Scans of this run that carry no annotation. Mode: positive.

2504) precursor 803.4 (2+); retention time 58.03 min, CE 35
448.3	763
493.3	1099
583.1	880
618.4	1204
634.3	1620
641.5	883
653.3	1241
675.5	1213
684.3	1092
689.0	1536
703.2	1716
715.0	1375
723.2	901
730.0	980
731.5	995
741.3	989
742.4	1437
745.5	799
755.3	1187
757.8	1206
758.5	1012
759.6	1375
765.2	1133
767.3	1245
775.8	1112
779.6	895
780.6	1219
783.2	950
785.2	8779
786.2	10000
901.2	992
914.8	950
922.6	2493
938.2	1779
998.6	940
1083.8	772

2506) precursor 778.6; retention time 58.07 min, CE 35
291.2	1168
297.2	1189
354.4	1440
355.6	920
409.2	637
413.2	1070
480.3	881
499.4	613
536.6	803
543.4	799
597.1	941
597.9	1279
613.8	665
615.2	1201
626.8	775
631.6	1259
649.7	1713
679.7	1234
681.0	1111
707.2	645
715.6	1157
720.2	1442
721.1	828
731.6	1270
733.2	1416
734.2	1098
742.6	2605
743.8	746
745.6	756
750.0	726
755.7	627
757.3	663
759.3	2505
760.3	10000
761.3	6714
768.6	762

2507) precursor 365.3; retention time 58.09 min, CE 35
126.1	988
193.2	353
225.2	322
244.9	377
262.2	10000
277.2	421
290.3	424
293.4	450
305.2	625
306.1	318
307.3	7490
309.1	605
319.1	1119
320.3	352
321.2	1361
323.4	563
324.3	305
329.1	373
336.7	508
337.5	887
345.2	613
346.5	1790
347.3	5215
348.2	975
350.4	362

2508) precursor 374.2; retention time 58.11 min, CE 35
155.0	1278
173.1	7446
174.1	1155
187.3	541
227.1	2327
235.1	3098
255.4	857
260.0	472
262.0	531
267.2	688
285.2	1447
300.3	611
309.1	930
311.2	3159
312.3	873
315.5	791
316.5	991
317.1	2917
318.3	10000
327.4	740
328.5	2130
329.3	4448
330.3	1931
331.3	1130
332.4	756
333.5	758
337.7	649
338.8	533
339.4	596
345.2	1685
346.2	1229
354.5	593
355.3	7109
356.2	7017
357.1	1455
358.2	1447

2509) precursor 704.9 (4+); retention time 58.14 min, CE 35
448.0	1433
499.9	1654
504.3	1289
513.2	1364
526.6	1877
535.4	2725
536.3	1372
568.5	2585
576.2	2520
584.3	3113
585.1	1580
617.5	1700
641.6	4915
644.7	1323
646.1	2487
658.3	1893
658.9	1835
660.4	1195
661.4	2566
667.9	1884
668.8	4583
676.9	2040
683.1	1782
684.2	2405
686.0	9590
686.6	5220
687.4	10000
732.6	5718
768.0	3242
768.6	3362
824.7	5161
857.7	5308
874.2	6885
890.7	3152
897.6	1517
960.3	2585

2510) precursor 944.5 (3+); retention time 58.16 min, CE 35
661.1	376
668.2	500
669.4	410
677.0	986
677.9	757
726.3	370
765.8	403
779.8	648
781.3	363
797.7	694
824.1	370
891.6	395
909.5	1423
912.7	410
923.6	10000
924.5	963
926.4	1766
927.4	1649
987.8	636
1069.7	557
1072.5	457
1082.4	503
1083.6	668
1099.3	374
1125.5	428
1168.8	612
1169.8	768
1214.8	396
1245.5	490
1253.2	388
1311.7	410
1352.6	526
1363.4	467
1452.0	435
1452.6	502
1481.1	408

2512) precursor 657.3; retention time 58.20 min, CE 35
313.3	638
351.2	464
369.2	627
379.3	596
413.3	3987
439.3	2177
441.3	10000
466.7	420
467.4	5327
551.3	311
569.4	392
585.5	1092
595.3	1598
611.4	661
613.4	521
614.4	365
620.7	420
638.5	1010
639.3	2019
640.4	352

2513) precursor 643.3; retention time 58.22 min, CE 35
288.5	782
331.3	2482
367.3	1548
385.1	1221
453.4	1580
471.4	1487
502.4	2311
503.5	839
524.5	1284
525.2	1633
539.5	1847
542.5	1152
543.2	994
552.8	727
555.4	1659
557.2	1075
563.4	782
580.2	3005
581.4	10000
582.4	1394
583.4	1498
584.5	1438
585.3	808
597.2	1026
598.4	1147
599.3	1365
601.6	2209
607.3	1324
614.5	707
615.3	1051
623.3	1267
624.2	4431
624.8	2139
625.5	5220
630.9	716
633.8	963

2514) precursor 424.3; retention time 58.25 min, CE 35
240.2	10000
241.2	2115
353.3	1361
370.7	633
371.4	3125
380.2	323
388.4	723
389.1	511
396.4	348
405.3	952
406.3	1239
407.2	695

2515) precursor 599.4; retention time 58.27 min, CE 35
174.9	4333
230.9	567
232.9	10000
251.2	511
290.1	740
291.1	8291
309.3	1270
348.4	2074
349.2	4719
367.2	1002
406.3	442
407.0	2844
425.2	1034
465.2	1661
483.4	645
523.2	349
537.4	435
541.3	2261
580.4	893
581.3	1255

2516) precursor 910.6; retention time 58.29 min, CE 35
331.2	461
371.2	703
406.5	971
501.4	873
507.8	429
551.9	576
565.3	608
572.9	629
585.5	434
586.5	753
593.6	620
619.0	449
638.2	1007
661.4	537
708.2	831
716.6	569
723.5	404
725.4	1052
762.4	629
780.4	526
804.6	936
824.8	620
836.0	1229
848.9	578
851.8	543
860.0	578
863.8	574
864.6	847
865.6	2168
866.6	999
872.3	464
876.3	2900
882.8	1255
883.6	893
886.9	988
892.4	10000

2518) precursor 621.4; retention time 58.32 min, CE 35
215.1	469
255.2	335
271.2	771
273.2	2524
313.3	1226
329.2	2200
331.2	4675
332.3	643
371.3	3340
372.2	357
387.3	2908
388.4	302
389.3	4033
429.4	6519
430.4	612
445.4	3289
446.9	1527
447.6	2612
448.6	581
487.4	10000
488.4	1141
503.4	2859
504.4	502
505.3	2177
506.5	323
545.5	9873
546.5	2297
561.5	432
563.5	6953
564.6	1270
603.5	2291
621.6	673

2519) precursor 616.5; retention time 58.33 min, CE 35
232.9	1169
290.4	338
291.2	876
348.9	972
407.2	635
465.0	366
598.8	2612
599.4	10000

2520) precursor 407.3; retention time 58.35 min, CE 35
157.0	6499
159.1	5547
172.9	2128
174.2	1416
175.1	10000
176.9	474
214.3	1814
215.1	4590
216.8	1578
230.5	694
231.3	679
232.4	2378
233.1	8062
271.1	562
272.6	2069
273.3	887
290.4	698
291.0	6284
309.3	517
345.3	457
347.2	531
348.6	3477
349.3	2197
351.3	873
361.1	1295
363.3	778
367.3	577
370.5	1114
371.5	765
378.2	1020
379.2	1447
387.2	888
388.3	3662
389.2	6753
390.3	1377
391.1	477

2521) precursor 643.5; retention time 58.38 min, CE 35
232.9	317
313.2	1810
314.3	363
331.3	1504
349.0	324
502.4	325
555.5	512
581.4	4587
582.4	989
585.3	304
597.6	700
598.5	652
599.3	10000
600.4	1661
623.2	508
624.6	384
625.3	1676

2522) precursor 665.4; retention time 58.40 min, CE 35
545.4	1004
546.5	329
563.4	396
603.5	10000
604.5	3325
621.6	760
647.4	303

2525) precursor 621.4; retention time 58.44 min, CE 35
213.3	406
271.2	457
273.2	1288
313.3	793
329.2	753
331.2	2286
371.3	1676
387.4	2074
389.3	2732
390.4	420
429.4	4414
430.5	602
445.3	1616
446.6	399
447.4	1273
486.5	312
487.4	5210
488.4	867
503.4	1565
504.7	743
505.5	1343
545.4	5659
546.6	1094
561.5	352
562.8	1399
563.5	10000
564.4	2627
602.7	503
603.6	1510
604.5	367

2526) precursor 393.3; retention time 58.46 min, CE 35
376.3	10000

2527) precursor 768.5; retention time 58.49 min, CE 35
238.2	697
312.0	689
367.1	896
371.4	732
425.3	867
454.7	787
519.4	816
576.6	1080
593.0	657
602.3	729
615.7	690
622.3	1195
635.4	1014
651.6	765
653.7	1208
674.5	1002
679.5	1506
686.4	1072
693.1	1396
706.8	1368
707.6	4333
708.9	2494
709.8	2086
712.1	2178
721.5	676
722.8	3123
723.8	2610
724.9	1814
729.8	1952
733.1	901
738.5	799
748.6	717
749.8	5415
750.6	9839
751.4	10000
759.1	643

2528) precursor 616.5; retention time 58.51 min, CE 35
233.0	668
291.0	784
348.3	311
349.1	619
407.2	321
599.2	10000

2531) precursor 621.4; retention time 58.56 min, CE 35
255.3	348
271.2	664
273.2	1550
313.3	1820
329.2	942
331.2	4563
332.2	406
371.3	1544
372.5	474
387.3	2241
388.3	316
389.3	2399
390.4	504
429.3	5835
430.2	380
445.4	2761
446.4	409
447.4	2086
487.4	7822
488.5	1726
503.4	1824
504.3	579
505.4	1229
545.5	8379
546.5	2009
562.3	732
563.4	10000
564.4	2179
575.3	462
576.4	393
585.4	809
593.3	345
601.1	660
602.4	1681
603.4	4514
604.3	1055

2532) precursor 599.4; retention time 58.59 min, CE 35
175.1	3076
230.9	1002
232.5	2003
233.1	7661
288.6	592
289.3	690
290.9	10000
309.0	1256
317.2	461
348.9	4934
366.4	612
367.3	1058
406.3	833
407.1	1851
425.2	760
449.4	434
461.5	741
465.1	1300
485.2	564
523.1	1431
536.2	404
537.1	432
541.3	2717
554.4	911
557.4	1224
559.4	728
561.6	557
562.9	828
563.6	671
565.6	458
571.3	609
579.2	1860
580.6	1344
581.4	5679
582.4	1212
583.1	520

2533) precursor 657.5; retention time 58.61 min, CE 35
231.0	729
233.0	10000
271.2	318
288.7	473
290.9	8320
309.2	853
348.2	514
349.0	6074
367.1	1219
406.1	356
407.1	4001
425.3	576
464.5	585
465.2	1946
483.3	530
523.3	1060
581.3	1076
599.2	1026
639.2	1003

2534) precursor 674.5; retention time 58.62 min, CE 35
232.9	928
291.0	932
349.2	629
407.0	663
465.1	381
656.6	1473
657.3	10000

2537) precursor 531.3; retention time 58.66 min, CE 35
157.0	493
171.2	377
187.1	402
199.1	831
205.2	938
217.1	438
220.1	3508
229.2	335
235.3	9956
237.2	1495
243.1	3806
261.1	1609
277.2	611
279.2	1187
306.6	681
307.2	4700
396.7	377
397.4	3232
411.2	10000
512.3	327
513.4	822

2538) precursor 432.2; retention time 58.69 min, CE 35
413.4	388
414.5	1648
415.2	10000

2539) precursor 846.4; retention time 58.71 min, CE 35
373.0	587
388.6	942
415.4	824
447.5	791
492.4	767
512.6	577
519.5	1860
552.1	500
567.3	676
575.6	1083
637.5	780
671.7	903
673.5	1527
699.8	1108
702.6	1037
713.6	770
720.7	668
725.7	517
757.5	3115
769.2	898
771.9	2515
773.7	3362
774.3	587
783.8	749
786.4	3169
791.6	677
792.3	1283
798.4	1151
802.5	3660
804.7	682
806.0	1765
809.4	3794
811.4	2284
818.6	3711
827.4	2607
828.3	10000

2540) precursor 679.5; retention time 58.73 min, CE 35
271.2	538
273.3	1720
329.1	906
331.2	3711
332.3	516
371.4	1779
387.3	2031
388.8	1345
389.5	2793
429.3	4211
430.5	811
445.4	2986
447.3	2593
448.5	676
487.4	5088
488.4	1533
503.5	1919
505.0	1060
505.6	1594
545.4	8911
546.5	1675
547.5	494
561.5	2583
562.6	684
563.5	2198
564.6	494
602.9	608
603.6	7080
604.5	2532
620.6	790
621.5	10000
622.6	3142
660.6	918
661.6	1970
662.6	569
679.6	1088

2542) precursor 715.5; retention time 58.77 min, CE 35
216.8	378
230.5	382
231.1	621
232.5	2942
233.2	7759
271.0	443
274.5	319
288.8	491
290.0	357
290.9	10000
309.2	895
348.2	961
349.0	7539
367.1	1230
406.4	1394
407.1	6104
425.4	1089
464.1	424
465.0	3503
483.2	497
523.2	2172
541.3	453
580.7	720
581.4	1121
639.2	1052
657.4	1614
696.5	885
697.2	1146

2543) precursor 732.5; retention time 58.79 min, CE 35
233.2	753
291.0	980
348.4	322
349.1	696
407.0	930
465.0	622
522.9	347
715.2	10000

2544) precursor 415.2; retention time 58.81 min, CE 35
117.1	544
119.1	10000
127.1	707
133.1	2668
151.2	533
177.1	322
217.1	309
228.8	341
247.1	660
259.0	583
276.5	312
277.2	1235
279.1	969
295.1	2559
309.3	474
327.0	3677
344.8	462
386.9	384
396.1	521
397.2	1302

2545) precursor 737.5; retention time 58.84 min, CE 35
273.3	1088
329.3	1105
331.2	3364
371.3	1396
387.4	1587
388.5	472
389.3	3726
429.4	3284
445.4	2188
447.4	2871
487.5	4099
488.5	834
503.4	2461
504.4	931
505.5	2917
506.4	491
545.4	7441
546.5	2435
561.4	2238
562.5	622
563.5	2646
564.5	571
603.5	10000
604.6	3088
619.6	1992
620.6	571
621.6	2158
622.5	582
661.6	9551
662.6	2203
677.5	948
679.5	8711
680.7	2883
719.5	3025
720.6	699
737.7	3064

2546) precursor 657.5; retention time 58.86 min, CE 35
230.9	2310
233.2	7910
290.9	7441
309.3	4473
337.3	1438
348.9	10000
349.6	738
357.2	759
371.5	644
378.4	1697
391.5	1680
405.1	1349
407.1	4824
439.4	981
447.8	1350
464.9	1109
487.0	759
497.7	798
530.4	963
570.4	1185
595.5	1021
596.6	982
599.0	4211
599.6	1896
603.6	1321
611.3	2107
621.6	2421
624.2	1296
630.3	1459
632.2	1487
637.2	1949
638.6	4404
639.3	4878
640.6	2125
647.9	1250
657.6	1285

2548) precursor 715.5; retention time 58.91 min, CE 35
216.7	1057
230.3	397
231.1	616
233.0	7236
270.9	454
288.6	471
289.3	474
290.9	10000
309.2	1338
348.9	5552
349.8	375
367.3	525
407.0	5410
425.3	887
465.0	3799
482.8	319
495.9	716
523.0	2325
573.3	459
581.0	950
599.2	431
639.2	1840
657.4	1783
669.5	342
675.5	351
677.0	778
687.5	456
695.9	349
697.1	1448
697.8	1312

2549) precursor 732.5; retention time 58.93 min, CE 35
233.0	845
290.9	1087
349.0	692
406.9	854
465.0	639
522.9	430
715.2	10000

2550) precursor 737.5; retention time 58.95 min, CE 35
271.1	576
273.3	808
329.3	516
331.3	2208
343.6	503
371.3	780
387.5	784
389.3	1923
429.7	1565
445.2	1161
447.6	1765
487.3	2030
488.2	484
503.4	2191
505.6	2959
545.6	3218
546.6	1776
561.1	954
563.4	4558
564.6	654
603.5	2861
604.6	2401
620.4	1534
621.7	1934
635.9	771
636.9	1203
637.6	470
661.7	4187
662.6	1065
677.6	475
679.5	10000
680.6	2261
681.9	558
719.6	3198
720.6	614
737.8	1272

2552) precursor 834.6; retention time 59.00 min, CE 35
276.7	2285
335.1	874
348.8	2374
393.2	1271
407.0	1898
451.4	2184
464.3	735
511.3	2771
549.5	970
582.1	1553
698.4	2441
702.6	1080
747.3	2859
779.4	1164
788.7	2224
798.4	1885
816.8	10000
817.8	7778
819.9	2966

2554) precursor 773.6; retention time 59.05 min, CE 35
230.9	2124
232.9	3538
271.1	1182
272.1	334
288.9	679
290.5	2097
291.2	9985
309.4	1227
348.9	6870
367.3	594
406.7	10000
415.3	469
464.9	987
465.7	739
467.5	844
523.2	1968
541.2	765
581.3	1948
599.3	525
631.3	809
657.4	720
715.3	1949
727.5	566
736.6	1197
754.5	1141
755.5	652

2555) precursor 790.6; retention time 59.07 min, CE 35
233.2	446
290.5	420
291.2	453
348.6	391
349.3	646
406.7	451
464.6	346
465.3	550
523.1	463
772.7	2435
773.4	10000

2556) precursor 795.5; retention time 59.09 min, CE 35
331.4	1543
371.4	1089
387.5	1765
388.7	1736
389.3	4165
429.4	3613
445.3	2174
447.5	4319
448.5	1494
487.6	2712
489.6	1656
502.2	923
504.0	1183
505.1	2372
505.8	2766
545.6	4233
561.4	1913
563.5	1978
603.5	7515
604.6	3313
619.4	6655
621.8	981
635.7	1107
661.6	8164
662.7	1946
677.6	2639
678.9	989
679.6	1082
694.8	1720
719.6	8545
720.6	3354
735.7	1660
737.8	10000
738.6	3052
777.3	1534
795.7	7944

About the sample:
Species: Homo sapiens
Acquired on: Thermo LTQ XL
This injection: fraction: gel slice M; treatment: exercise on treadmill; material: sweat; method: gel loaded with 2ug_Protein; chromatography: Reversed phase; Easy-Spray PepMap 50µm x 150µm, 100Å, 2µm
Study: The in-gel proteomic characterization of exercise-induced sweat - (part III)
